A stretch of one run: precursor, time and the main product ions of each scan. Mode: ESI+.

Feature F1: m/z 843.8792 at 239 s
176.068 14
204.077 15
215.172 14
241.919 20
289.099 17
353.419 15
387.184 15
444.020 16
451.221 15
584.289 20
591.790 16
626.513 15
638.732 14
646.043 14
725.431 17
792.764 15
835.372 25
843.876 100

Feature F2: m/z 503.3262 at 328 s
101.017 10
119.084 14
119.858 11
123.118 11
162.076 11
164.938 12
185.017 12
244.169 86
245.166 13
259.104 11
260.165 100
262.167 12
272.888 11
273.069 17
334.787 18
416.053 12
425.993 13
433.191 12

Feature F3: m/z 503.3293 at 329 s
73.099 12
125.000 13
145.065 12
151.110 13
159.065 20
162.053 12
179.005 13
196.972 14
230.961 14
244.169 100
245.174 19
260.165 79
261.165 33
270.954 13
307.007 13
314.993 13
320.781 12
501.073 13

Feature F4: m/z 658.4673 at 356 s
84.044 13
111.101 11
141.000 13
173.042 11
231.823 9
244.022 10
244.264 100
244.298 9
245.271 16
246.261 11
281.944 10
337.057 10
378.053 10
388.859 10
435.067 9
437.189 11
460.037 9
521.324 9

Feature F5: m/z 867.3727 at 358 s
112.931 3
217.077 4
230.858 3
263.210 4
342.940 3
437.195 13
453.167 100
454.171 13
454.252 5
455.158 7
456.171 6
470.145 3
540.848 3
585.283 3
658.729 4
686.933 3
727.052 3
753.013 3

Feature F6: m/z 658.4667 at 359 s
123.123 9
177.050 9
242.289 10
244.193 9
244.264 100
245.270 27
284.932 10
357.192 10
396.822 12
429.838 9
437.187 13
471.185 9
511.103 9
513.137 9
518.111 10
543.014 10
556.816 9
559.099 10

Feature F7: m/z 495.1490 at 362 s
84.063 9
124.987 11
145.046 9
248.123 9
256.229 7
277.091 8
281.146 8
301.128 7
303.112 7
350.897 11
372.765 8
396.893 9
437.195 100
437.280 11
438.195 7
455.906 7
457.678 7
478.244 7

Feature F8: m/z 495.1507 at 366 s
119.084 11
137.013 15
146.024 11
193.049 12
202.102 9
219.986 13
228.120 9
235.063 13
238.114 9
251.065 10
303.139 11
435.656 10
437.193 100
437.242 12
438.199 24
439.191 10
453.155 9
471.176 10

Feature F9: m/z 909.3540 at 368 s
207.098 7
282.154 5
355.252 5
437.195 100
437.259 11
438.198 31
439.196 7
471.168 6
489.122 5
490.134 6
491.132 8
492.182 8
493.348 7
495.153 25
495.286 6
497.149 7
498.151 6
499.163 24

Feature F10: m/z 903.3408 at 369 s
104.105 11
199.174 10
301.053 10
437.189 29
439.202 11
453.157 10
466.944 12
488.906 9
489.136 100
490.137 40
491.134 33
575.490 10
623.237 9
646.102 9
668.156 11
677.298 9
731.116 14
894.414 12

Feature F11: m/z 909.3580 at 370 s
142.055 13
147.066 12
184.072 13
257.153 14
258.097 14
396.046 15
437.194 100
437.241 13
437.318 13
438.191 23
491.152 27
491.199 15
495.154 24
496.160 29
497.149 19
500.168 14
651.546 13
728.442 13

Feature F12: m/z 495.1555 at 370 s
98.974 9
138.034 7
143.004 7
143.094 10
184.079 10
185.990 10
193.025 9
230.004 8
267.052 9
279.091 6
322.196 8
371.217 7
379.303 7
404.910 9
437.195 100
438.200 25
439.199 7
441.656 7

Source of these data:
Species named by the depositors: Homo sapiens
Mass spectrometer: maXis
Preparation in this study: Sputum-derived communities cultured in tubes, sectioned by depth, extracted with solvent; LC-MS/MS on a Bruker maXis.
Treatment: untreated
Material: sputum culture section
Project: 3D WinCF Tubes
